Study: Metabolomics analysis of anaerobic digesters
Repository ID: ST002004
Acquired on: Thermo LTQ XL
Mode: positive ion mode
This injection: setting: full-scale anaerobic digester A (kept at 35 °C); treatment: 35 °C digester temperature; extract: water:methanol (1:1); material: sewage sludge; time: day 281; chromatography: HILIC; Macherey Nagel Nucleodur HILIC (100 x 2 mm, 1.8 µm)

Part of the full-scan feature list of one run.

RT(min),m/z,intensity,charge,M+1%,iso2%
12.15,450.649,5.5e4,-,-,-
12.15,76.075,2.1e4,-,-,-
12.16,595.197,2.4e4,-,-,-
12.16,327.070,1.6e4,-,-,-
12.16,471.354,1.5e4,-,-,-
12.16,375.251,1.3e4,-,-,-
12.16,593.703,1.3e4,-,-,-
12.16,362.026,1.2e4,-,-,-
12.16,270.094,1.1e4,-,-,-
12.18,234.917,1.7e4,-,-,-
12.18,274.274,9.8e3,-,-,-
12.19,346.163,1.9e4,-,-,-
12.19,80.993,1.8e4,-,-,-
12.21,265.112,1.5e4,-,-,-
12.21,214.084,1.3e4,-,-,-
12.21,106.971,1.0e4,-,-,-
12.22,81.988,6.6e4,-,-,-
12.22,268.097,4.6e4,1,31,-
12.22,459.137,1.8e4,-,-,-
12.22,266.157,9.4e3,-,-,-
12.22,163.133,7.6e3,-,-,-
12.24,308.087,1.9e4,-,-,-
12.24,243.287,1.3e4,-,-,-
12.24,260.044,9.7e3,-,-,-
12.24,215.125,8.0e3,-,-,-
12.24,286.090,7.8e3,-,-,-
12.25,386.073,1.5e4,-,-,-
12.25,164.104,1.4e4,-,-,-
12.25,98.919,1.4e4,-,-,-
12.25,158.912,9.8e3,-,-,-
12.26,546.400,1.3e4,-,-,-
12.26,338.968,1.0e4,-,-,-
12.26,524.306,9.9e3,-,-,-
12.26,246.206,9.3e3,-,-,-
12.28,345.170,3.1e4,-,-,-
12.29,325.073,1.0e5,-,-,-
12.29,458.636,4.2e4,-,-,-
12.29,360.958,3.0e4,-,-,-
12.29,308.089,2.6e4,-,-,-
12.29,105.996,1.6e4,-,-,-
12.29,324.079,1.2e4,-,-,-
12.31,331.080,9.5e3,-,-,-
12.32,96.921,5.1e4,-,-,-
12.35,344.167,3.2e5,-,-,-
12.35,609.175,6.4e4,-,-,-
12.35,435.250,1.6e4,-,-,-
12.35,502.373,1.1e4,-,-,-
12.35,362.026,1.1e4,-,-,-
12.35,391.284,9.9e3,-,-,-
12.37,178.125,4.4e4,-,-,-
12.37,601.189,1.9e4,-,-,-
12.37,464.306,1.3e4,-,-,-
12.37,76.075,1.0e4,-,-,-
12.37,595.380,8.1e3,-,-,-
12.37,508.332,8.0e3,-,-,-
12.38,268.103,3.1e4,-,-,-
12.38,697.522,2.4e4,-,-,-
12.38,451.648,1.6e4,-,-,-
12.38,370.295,8.2e3,-,-,-
12.40,165.109,6.7e4,-,-,-
12.40,326.067,6.6e4,-,-,-
12.40,593.703,1.4e4,-,-,-
12.40,146.094,1.1e4,-,-,-
12.40,414.320,7.9e3,-,-,-
12.43,80.993,2.0e4,-,-,-
12.43,458.347,1.3e4,-,-,-
12.43,114.091,1.2e4,-,-,-
12.44,325.072,9.0e4,-,-,-
12.44,324.077,2.1e4,-,-,-
12.46,165.109,6.0e4,-,-,-
12.46,346.163,2.0e4,-,-,-
12.47,286.107,5.4e4,-,-,-
12.47,286.121,5.1e4,-,-,-
12.47,112.895,3.5e4,-,-,-
12.47,79.990,2.7e4,-,-,-
12.47,382.028,2.7e4,-,-,-
12.47,120.964,1.9e4,-,-,-
12.47,286.254,8.3e3,-,-,-
12.49,77.071,1.8e4,-,-,-
12.49,601.688,9.9e3,-,-,-
12.50,124.095,1.2e4,-,-,-
12.50,338.967,9.2e3,-,-,-
12.53,194.607,9.5e3,-,-,-
12.55,165.109,8.0e4,1,13,-
12.55,83.060,7.7e3,-,-,-
12.56,138.938,4.7e4,-,-,-
12.56,449.216,2.6e4,-,-,-
12.56,308.103,1.5e4,-,-,-
12.56,320.094,1.4e4,-,-,-
12.56,386.073,1.1e4,-,-,-
12.58,180.987,2.9e4,-,-,-
12.58,345.166,1.3e4,-,-,-
12.58,163.132,8.4e3,-,-,-
12.59,288.110,1.8e5,1,12,-
12.59,268.097,3.5e4,-,-,-
12.59,286.107,3.3e4,-,-,-
12.59,288.117,2.5e4,-,-,-
12.59,308.087,1.3e4,-,-,-
12.59,459.137,1.2e4,-,-,-
12.60,325.073,8.7e4,-,-,-
12.60,594.204,2.0e4,-,-,-
12.60,324.063,1.6e4,-,-,-
12.60,376.932,1.3e4,-,-,-
12.60,311.096,1.2e4,-,-,-
12.60,78.955,1.1e4,-,-,-
12.60,655.382,1.0e4,-,-,-
12.60,179.035,8.7e3,-,-,-
12.62,118.086,3.6e4,-,-,-
12.62,402.047,1.5e4,-,-,-
12.63,164.113,3.1e4,-,-,-
12.63,286.099,1.8e4,-,-,-
12.63,82.026,1.7e4,-,-,-
12.63,508.332,1.1e4,-,-,-
12.63,305.157,1.0e4,-,-,-
12.63,76.075,9.6e3,-,-,-
12.63,290.106,7.7e3,-,-,-
12.63,207.159,7.5e3,-,-,-
12.65,80.948,2.0e4,-,-,-
12.65,117.113,1.3e4,-,-,-
12.65,384.025,1.3e4,-,-,-
12.65,114.892,1.2e4,-,-,-
12.66,326.067,6.9e4,-,-,-
12.66,178.125,4.5e4,-,-,-
12.66,101.071,3.3e4,-,-,-
12.66,222.152,1.6e4,-,-,-
12.66,459.635,1.4e4,-,-,-
12.66,120.968,1.3e4,-,-,-
12.66,206.046,1.2e4,-,-,-
12.68,170.128,3.8e4,-,-,-
12.68,463.302,2.5e4,-,-,-
12.68,77.071,1.5e4,-,-,-
12.68,308.089,9.9e3,-,-,-
12.71,390.099,1.7e4,-,-,-
12.71,568.333,1.0e4,-,-,-
12.72,287.117,3.1e5,-,-,-
12.72,164.107,4.2e4,-,-,-
12.72,286.120,3.6e4,-,-,-
12.72,324.060,1.3e4,-,-,-
12.72,420.279,8.3e3,-,-,-
12.74,123.091,2.2e5,-,-,-
12.75,144.927,8.0e3,-,-,-
12.78,459.136,8.7e3,-,-,-
12.80,464.306,8.8e3,-,-,-
12.81,117.113,1.8e4,-,-,-
12.81,243.287,1.5e4,-,-,-
12.81,370.295,1.3e4,-,-,-
12.83,286.098,1.4e4,-,-,-
12.83,327.071,1.0e4,-,-,-
12.84,88.075,7.6e4,-,-,-
12.84,234.917,1.1e4,-,-,-
12.84,100.112,7.9e3,-,-,-
12.86,268.103,2.5e4,-,-,-
12.86,81.044,8.6e3,-,-,-
12.86,288.203,7.9e3,-,-,-
12.89,74.096,9.3e4,-,-,-
12.89,88.075,7.4e4,-,-,-
12.89,98.975,1.1e4,-,-,-
12.89,308.088,9.8e3,-,-,-
12.89,390.099,9.4e3,-,-,-
12.89,166.113,8.5e3,-,-,-
12.90,268.098,3.1e4,-,-,-
12.90,164.106,2.9e4,-,-,-
12.90,217.104,1.4e4,-,-,-
12.90,274.274,1.2e4,-,-,-
12.92,455.347,1.2e4,-,-,-
12.92,411.323,8.5e3,-,-,-
12.93,241.049,1.1e4,-,-,-
12.93,286.044,8.5e3,-,-,-
12.95,165.109,1.0e5,-,-,-
12.95,288.117,2.5e4,-,-,-
12.95,398.002,1.3e4,-,-,-
12.95,288.121,1.0e4,-,-,-
12.95,414.322,9.6e3,-,-,-
12.95,61.047,8.7e3,-,-,-
12.95,362.025,8.4e3,-,-,-
12.96,123.091,3.1e5,-,-,-
12.96,508.332,1.0e4,-,-,-
12.96,459.137,9.6e3,-,-,-
12.96,451.649,7.5e3,-,-,-
12.99,326.067,6.3e4,-,-,-
12.99,214.084,1.0e4,-,-,-
12.99,78.955,9.4e3,-,-,-
13.00,164.107,4.9e4,-,-,-
13.00,324.063,2.0e4,-,-,-
13.00,114.892,1.7e4,-,-,-
13.00,286.102,1.6e4,-,-,-
13.00,146.093,1.5e4,-,-,-
13.00,324.078,1.4e4,-,-,-
13.00,422.042,7.6e3,-,-,-
13.03,364.091,3.4e4,-,-,-
13.03,82.026,1.8e4,-,-,-
13.03,269.101,1.5e4,-,-,-
13.03,284.085,1.2e4,-,-,-
13.03,153.090,1.1e4,-,-,-
13.03,306.264,1.0e4,-,-,-
13.03,131.162,1.0e4,-,-,-
13.05,286.128,1.6e4,-,-,-
13.05,595.380,1.3e4,-,-,-
13.06,268.098,2.9e4,-,-,-
13.06,193.142,1.1e4,-,-,-
13.06,199.180,7.9e3,-,-,-
13.08,146.018,8.8e3,-,-,-
13.08,114.091,8.6e3,-,-,-
13.09,450.650,1.4e4,-,-,-
13.09,240.015,1.1e4,-,-,-
13.11,168.123,8.1e3,-,-,-
13.12,286.107,2.6e4,-,-,-
13.14,309.099,4.4e4,-,-,-
13.14,402.047,1.3e4,-,-,-
13.15,326.067,5.7e4,-,-,-
13.15,204.141,2.2e4,-,-,-
13.15,146.094,1.5e4,-,-,-
13.15,61.047,1.1e4,-,-,-
13.15,390.098,9.6e3,-,-,-
13.17,178.125,4.5e4,-,-,-
13.17,288.117,1.9e4,-,-,-
13.17,114.091,1.5e4,-,-,-
13.17,324.063,1.2e4,-,-,-
13.17,391.284,1.2e4,-,-,-
13.17,214.084,1.0e4,-,-,-
13.17,164.118,8.5e3,-,-,-
13.20,101.071,5.0e4,-,-,-
13.20,122.964,1.9e4,-,-,-
13.21,206.046,1.1e4,-,-,-
13.23,464.306,9.8e3,-,-,-
13.24,327.070,9.7e3,-,-,-
13.24,420.279,8.7e3,-,-,-
13.26,285.974,7.7e3,-,-,-
13.26,194.616,7.6e3,-,-,-
13.27,179.035,1.4e4,-,-,-
13.27,261.131,1.0e4,-,-,-
13.27,366.054,7.7e3,-,-,-
13.29,305.157,8.7e3,-,-,-
13.30,286.124,1.6e4,-,-,-
13.30,60.057,1.2e4,-,-,-
13.32,176.139,4.0e4,-,-,-
13.32,435.251,1.7e4,-,-,-
13.32,286.128,1.1e4,-,-,-
13.32,284.085,1.1e4,-,-,-
13.32,286.130,1.0e4,-,-,-
13.32,158.984,8.9e3,-,-,-
13.33,217.104,1.1e4,-,-,-
13.35,325.073,5.6e4,-,-,-
13.35,326.068,4.6e4,-,-,-
13.35,479.279,1.7e4,1,50,-
13.35,98.975,1.0e4,-,-,-
13.35,193.143,9.6e3,-,-,-
13.35,164.120,8.5e3,-,-,-
13.37,164.106,3.1e4,-,-,-
13.37,146.094,2.1e4,-,-,-
13.37,502.373,1.7e4,-,-,-
13.37,151.096,1.2e4,-,-,-
13.37,267.172,8.6e3,-,-,-
13.40,83.060,1.1e4,-,-,-
13.42,325.073,6.0e4,-,-,-
13.42,153.090,1.4e4,-,-,-
13.42,402.047,1.1e4,-,-,-
13.42,524.305,9.9e3,-,-,-
13.42,411.321,8.2e3,-,-,-
13.43,164.116,2.0e4,-,-,-
13.43,164.119,7.8e3,-,-,-
13.45,105.042,3.3e4,-,-,-
13.45,261.131,1.2e4,-,-,-
13.45,234.917,1.2e4,-,-,-
13.45,286.098,9.4e3,-,-,-
13.46,96.922,2.7e4,-,-,-
13.48,551.354,1.7e4,-,-,-
13.49,192.141,1.2e5,-,-,-
13.49,164.106,5.7e4,-,-,-
13.49,360.958,1.2e4,-,-,-
13.49,568.332,1.1e4,-,-,-
13.49,158.986,1.1e4,-,-,-
13.49,345.170,8.4e3,-,-,-
13.51,74.096,1.4e5,-,-,-
13.51,286.121,2.8e4,-,-,-
13.51,114.091,1.6e4,-,-,-
13.51,146.099,7.7e3,-,-,-
13.52,326.068,3.9e4,-,-,-
13.52,455.348,1.2e4,-,-,-
13.54,88.075,9.0e4,-,-,-
13.54,414.321,1.3e4,-,-,-
13.55,140.001,1.3e5,-,-,-
13.55,118.086,5.6e4,-,-,-
13.55,325.073,4.7e4,-,-,-
13.55,178.125,4.6e4,-,-,-
13.55,286.122,2.2e4,-,-,-
13.55,269.099,9.1e3,-,-,-
13.55,243.287,8.7e3,-,-,-
13.55,164.123,8.2e3,-,-,-
13.57,104.107,2.9e4,-,-,-
13.57,222.152,1.2e4,-,-,-
13.58,200.026,8.5e3,-,-,-
13.58,60.057,8.0e3,-,-,-
13.58,409.183,7.6e3,-,-,-
13.60,112.895,2.7e4,-,-,-
13.60,178.125,2.5e4,-,-,-
13.60,180.987,1.2e4,-,-,-
13.60,480.279,1.1e4,-,-,-
13.60,207.159,8.0e3,-,-,-
13.64,164.106,6.0e4,-,-,-
13.64,77.071,2.0e4,-,-,-
13.64,150.094,1.5e4,-,-,-
13.64,83.060,9.7e3,-,-,-
13.64,98.919,9.3e3,-,-,-
13.64,144.982,8.0e3,-,-,-
13.66,136.940,3.4e5,-,-,-
13.66,79.988,2.7e4,-,-,-
13.66,286.108,2.5e4,-,-,-
13.66,164.140,1.6e4,-,-,-
13.66,286.083,7.5e3,-,-,-
13.67,325.073,3.6e4,-,-,-
13.67,114.892,1.0e4,-,-,-
13.69,140.002,3.9e5,-,-,-
13.69,120.966,2.6e5,-,-,-
13.69,268.097,3.7e4,-,-,-
13.69,267.172,8.6e3,-,-,-
13.70,158.012,2.7e5,-,-,-
13.70,199.039,2.1e5,-,-,-
13.70,200.018,3.9e4,-,-,-
13.70,64.016,1.5e4,-,-,-
13.72,180.978,2.8e5,-,-,-
13.72,131.117,1.2e5,-,-,-
13.72,98.975,6.0e4,-,-,-
13.72,420.971,9.3e3,-,-,-
13.73,200.019,4.8e4,1,23,-
13.73,301.984,1.1e4,-,-,-
13.75,200.013,1.5e4,-,-,-
13.75,261.047,1.3e4,-,-,-
13.75,257.968,1.1e4,-,-,-
13.76,278.955,7.5e4,-,-,-
13.76,200.026,4.9e4,-,-,-
13.76,197.960,1.3e4,-,-,-
13.76,288.117,1.3e4,-,-,-
13.76,185.021,1.1e4,-,-,-
13.76,200.036,1.1e4,-,-,-
13.76,282.013,1.0e4,-,-,-
13.76,222.026,9.9e3,-,-,-
13.76,206.046,9.3e3,-,-,-
13.77,240.999,1.0e5,-,-,-
13.77,222.005,7.2e4,1,20,-
13.77,183.047,4.1e4,-,-,-
13.77,200.042,1.9e4,-,-,-
13.77,143.994,1.2e4,-,-,-
13.77,590.425,1.1e4,-,-,-
13.77,218.975,9.1e3,-,-,-
13.79,338.968,1.0e5,1,11,-
13.79,200.019,5.1e4,1,21,-
13.79,105.042,2.4e4,-,-,-
13.79,307.488,1.9e4,-,-,-
13.79,256.950,1.5e4,-,-,-
13.79,221.022,1.0e4,-,-,-
13.79,199.941,9.1e3,-,-,-
13.80,98.975,6.3e4,-,-,-
13.80,81.520,2.2e4,-,-,-
13.80,191.022,1.1e4,-,-,-
13.80,159.015,1.1e4,-,-,-
13.80,360.958,9.8e3,-,-,-
13.82,158.986,1.7e4,-,-,-
13.82,200.033,1.5e4,-,-,-
13.82,199.982,1.1e4,-,-,-
13.82,139.990,1.1e4,-,-,-
13.82,324.061,9.9e3,-,-,-
13.82,330.337,8.2e3,-,-,-
13.83,165.109,2.5e5,-,-,-
13.83,146.093,2.5e4,-,-,-
13.83,240.015,2.1e4,-,-,-
13.85,158.012,3.0e5,-,-,-
13.86,242.087,1.7e4,-,-,-
13.88,98.975,5.1e4,-,-,-
13.88,256.953,1.5e4,-,-,-
13.88,217.104,1.2e4,-,-,-
13.88,391.284,9.4e3,-,-,-
13.88,192.053,9.3e3,-,-,-
13.89,102.033,1.1e4,-,-,-
13.91,198.950,3.3e4,-,-,-
13.91,166.114,1.5e4,-,-,-
13.91,199.001,1.3e4,-,-,-
13.91,200.945,7.8e3,-,-,-
13.92,146.094,1.9e4,-,-,-
13.92,436.945,1.6e4,-,-,-
13.92,262.042,1.4e4,-,-,-
13.92,200.030,1.3e4,-,-,-
13.92,355.945,1.2e4,-,-,-
13.92,122.964,1.1e4,-,-,-
13.92,306.264,9.6e3,-,-,-
13.92,310.092,9.3e3,-,-,-
13.92,83.060,9.2e3,-,-,-
13.92,259.060,8.8e3,-,-,-
13.94,320.979,1.1e4,-,-,-
13.94,157.998,8.5e3,-,-,-
13.95,325.069,1.5e4,-,-,-
13.95,305.157,9.3e3,-,-,-
13.95,356.939,8.7e3,-,-,-
13.97,370.295,1.6e4,-,-,-
13.97,164.171,1.6e4,-,-,-
13.97,551.355,1.2e4,-,-,-
13.97,260.197,9.9e3,-,-,-
13.97,181.981,9.6e3,-,-,-
13.98,165.109,2.3e5,1,7,-
13.98,164.107,7.7e4,-,-,-
